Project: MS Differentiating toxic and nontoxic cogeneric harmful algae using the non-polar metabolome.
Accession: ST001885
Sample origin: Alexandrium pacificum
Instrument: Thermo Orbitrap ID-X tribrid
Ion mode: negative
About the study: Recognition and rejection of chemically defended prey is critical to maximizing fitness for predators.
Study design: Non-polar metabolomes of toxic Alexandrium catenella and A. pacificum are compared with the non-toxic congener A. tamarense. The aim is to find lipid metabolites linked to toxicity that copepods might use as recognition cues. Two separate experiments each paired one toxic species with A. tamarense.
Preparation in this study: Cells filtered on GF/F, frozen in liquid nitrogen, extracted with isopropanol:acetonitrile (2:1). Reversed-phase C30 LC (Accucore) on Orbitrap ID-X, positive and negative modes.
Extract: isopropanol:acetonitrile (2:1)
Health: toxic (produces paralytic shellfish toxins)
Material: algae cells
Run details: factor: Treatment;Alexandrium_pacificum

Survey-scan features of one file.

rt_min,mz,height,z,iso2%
2.47,569.022,1.0e5,-,-
2.47,404.270,9.9e4,-,-
2.48,465.302,5.0e5,1,-
2.48,441.204,5.0e5,1,-
2.48,948.585,3.6e5,1,-
2.48,405.268,3.2e5,-,-
2.48,903.526,2.3e5,-,-
2.48,953.047,1.9e5,-,-
2.48,929.360,1.5e5,-,-
2.48,703.443,1.4e5,-,-
2.48,817.420,1.4e5,-,-
2.48,856.438,1.2e5,-,-
2.48,842.527,8.6e4,-,-
2.49,841.580,4.1e5,1,-
2.49,622.372,2.6e5,-,-
2.49,755.471,1.9e5,-,-
2.49,429.283,1.4e5,-,-
2.49,579.027,9.4e4,-,-
2.50,595.421,4.7e5,1,-
2.50,654.377,2.6e5,-,-
2.50,808.478,2.5e5,-,-
2.50,848.553,2.1e5,1,-
2.50,485.349,1.4e5,-,-
2.50,755.405,1.2e5,-,-
2.50,797.394,1.1e5,-,-
2.50,180.989,9.1e4,-,-
2.50,810.474,8.8e4,-,-
2.51,742.444,4.2e5,1,-
2.51,701.402,2.4e5,1,-
2.51,311.259,2.1e5,-,-
2.51,409.369,1.8e5,-,-
2.51,789.493,1.1e5,-,-
2.51,623.414,1.0e5,-,-
2.51,524.278,1.0e5,-,-
2.51,1062.926,4.7e5,1,-
2.51,897.570,3.4e5,1,-
2.51,631.396,2.2e5,-,-
2.51,657.375,2.0e5,1,-
2.51,883.554,1.7e5,1,-
2.51,952.545,1.6e5,-,-
